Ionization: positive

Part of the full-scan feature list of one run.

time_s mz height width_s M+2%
38 158.967 7.6e1 13 -
41 146.169 7.0e1 4 -
42 225.992 2.2e2 5 -
42 671.839 1.7e2 4 -
42 151.039 1.3e2 4 -
42 643.875 1.0e2 4 -
43 182.966 3.7e2 4 -
43 640.890 3.2e2 4 -
43 200.977 2.9e2 4 -
43 112.009 2.8e2 4 -
43 111.012 2.8e2 5 -
43 638.891 2.7e2 4 -
43 254.946 2.6e2 3 -
43 641.884 2.5e2 3 -
43 639.891 2.0e2 4 -
43 669.845 2.0e2 4 -
43 642.883 1.8e2 4 -
43 670.847 1.6e2 4 -
43 413.891 1.5e2 4 -
43 128.023 1.4e2 5 -
43 268.954 1.4e2 4 -
43 672.842 1.3e2 3 -
43 383.937 1.3e2 3 -
43 414.891 1.0e2 4 -
43 526.909 9.6e1 3 -
43 112.973 9.5e1 4 -
43 410.931 9.1e1 4 -
43 255.949 9.0e1 4 -
43 214.920 7.9e1 4 -
43 269.955 7.1e1 4 -
43 700.804 7.0e1 3 -
43 441.876 6.8e1 4 -
43 411.929 6.2e1 3 -
43 557.861 6.1e1 4 -
43 555.869 5.9e1 4 -
43 613.877 5.8e1 3 -
43 215.920 5.8e1 2 -
43 755.861 5.4e1 3 -
43 213.921 2.5e2 4 -
43 382.935 1.9e2 4 -
43 384.932 1.5e2 4 -
43 184.966 1.4e2 4 -
43 183.968 1.2e2 4 -
43 201.980 1.1e2 4 -
43 299.904 1.1e2 4 -
43 202.977 1.1e2 4 -
43 270.952 8.6e1 4 -
43 701.802 6.7e1 3 -
43 256.949 5.5e1 4 -
44 110.002 7.8e2 3 -
44 140.965 2.5e2 4 -
44 224.995 1.8e2 4 -
44 114.990 1.3e2 5 -
44 415.883 1.1e2 4 -
44 296.947 6.7e1 4 -
44 100.027 5.3e1 4 -
46 320.870 7.3e2 2 -
46 472.821 1.4e2 3 -
46 494.815 1.2e2 3 -
46 258.908 8.3e1 3 -
46 578.772 6.5e1 3 -
47 274.878 7.1e2 4 -
47 526.762 3.3e2 3 -
47 190.917 2.6e2 4 -
47 510.789 2.5e2 3 -
47 528.762 1.5e2 3 -
47 358.841 1.3e2 4 -
47 428.825 6.7e1 3 -
47 616.682 1.9e2 2 -
47 364.797 1.8e2 2 -
47 600.709 1.6e2 3 -
47 684.669 1.4e2 3 -
47 784.599 1.1e2 2 -
47 516.743 1.1e2 2 -
47 852.595 9.6e1 2 -
48 290.850 2.5e3 3 -
48 206.886 1.5e3 2 -
48 122.926 1.0e3 3 -
48 292.853 7.9e2 3 -
48 208.890 4.3e2 3 -
48 542.735 3.2e2 2 -
48 532.720 1.9e2 3 -
48 124.927 1.8e2 3 -
48 294.850 9.4e1 3 -
48 854.590 8.1e1 3 -
48 1094.478 5.2e1 2 -
49 208.976 1.5e3 3 -
49 112.899 3.9e2 2 -
49 204.875 8.0e1 2 -
50 104.103 5.8e2 2 -
50 171.021 4.2e2 2 -
50 185.038 4.1e2 2 -
50 105.114 6.7e1 3 -
50 133.064 1.4e2 3 -
51 174.896 1.2e2 5 -
51 310.830 7.1e1 4 -
51 305.143 6.5e1 3 -
51 130.050 3.9e2 4 -
51 258.118 9.8e1 3 -
52 147.079 3.4e2 4 -
52 215.023 1.7e2 3 -
52 104.072 1.1e2 2 -
52 148.063 3.8e2 4 -
52 219.029 1.4e2 3 -
52 203.058 1.2e2 4 -
52 102.055 8.5e1 4 -
53 455.120 4.3e2 3 17
53 439.147 7.4e1 3 -
55 293.067 5.7e2 2 -
55 138.057 2.3e2 3 -
55 116.070 4.5e2 2 -
55 161.095 7.6e1 4 -
56 365.107 8.8e2 4 6
56 382.085 7.0e2 4 -
56 383.085 5.1e2 5 -
56 335.069 4.2e2 2 -
56 543.137 4.2e2 3 22
56 723.201 4.2e2 3 -
56 263.021 3.2e2 7 -
56 707.228 2.2e2 3 -
56 490.187 2.2e2 3 -
56 1065.322 1.8e2 2 -
56 343.131 1.8e2 2 -
56 489.201 1.7e2 4 -
56 123.058 1.2e2 2 -
56 475.180 1.1e2 4 -
56 1407.444 9.2e1 3 -
56 527.163 8.5e1 3 -
56 783.219 6.8e1 3 -
56 261.044 6.4e1 3 -
56 348.072 9.5e2 3 -
56 276.124 2.9e2 3 -
56 127.042 1.7e2 3 -
56 145.054 1.2e2 4 -
56 484.123 1.1e2 3 -
56 514.134 8.6e1 3 -
56 576.107 6.8e1 3 -
57 738.160 1.1e2 3 -
57 247.050 9.3e1 7 -
57 503.217 9.0e1 3 -
57 673.190 8.2e1 2 -
57 322.090 6.0e1 4 -
57 396.044 5.9e1 8 -
57 136.066 5.6e1 2 -
57 134.054 5.5e1 7 -
57 643.178 1.2e2 3 -
58 460.208 1.9e2 3 -
58 118.088 2.3e2 3 -
58 859.122 6.8e1 4 -
60 277.035 5.7e1 6 -
68 277.975 6.2e1 7 -
68 242.995 1.3e2 7 -
78 118.089 1.9e2 3 -
79 348.071 8.7e2 2 -
79 364.072 8.7e1 3 -
79 146.097 8.5e1 2 -
79 277.035 6.1e1 4 -
81 185.015 7.4e1 6 -
85 150.062 1.3e2 6 -
86 133.036 7.5e1 6 -
90 227.023 6.6e1 5 -
90 449.980 6.6e1 4 -
90 125.027 5.3e1 5 -
90 169.017 1.8e2 6 -
90 242.996 1.5e2 7 -
91 440.988 7.2e1 5 -
92 215.022 6.7e1 7 -
92 111.011 6.0e1 5 -
92 393.988 2.6e2 4 7
92 437.979 2.0e2 5 -
92 438.986 1.8e2 5 -
92 129.021 1.7e2 7 -
93 139.006 1.7e2 7 -
97 130.053 6.5e1 8 -
97 337.093 1.3e2 7 -
98 141.964 5.5e1 20 -
107 123.046 3.4e2 4 -
107 165.058 3.3e2 5 -
108 643.178 2.5e2 3 -
108 130.053 7.6e1 3 -
108 322.088 4.3e2 3 -
108 514.131 9.2e1 5 -
108 330.067 8.0e1 4 -
108 323.088 6.8e1 4 -
110 332.142 1.1e2 3 -
110 113.037 9.3e1 4 -
112 182.082 5.6e2 3 -
112 165.056 3.9e2 4 -
112 613.167 2.6e2 3 -
112 136.078 2.2e2 4 -
112 183.089 1.0e2 4 -
112 147.049 8.3e1 4 -
113 307.084 3.3e2 3 -
113 484.124 1.0e2 3 -
113 308.087 7.8e1 3 -
113 101.025 1.1e2 4 -
117 132.101 4.7e2 3 -
119 269.113 2.2e2 4 -
119 136.065 2.2e2 3 -
123 132.099 6.1e2 2 -
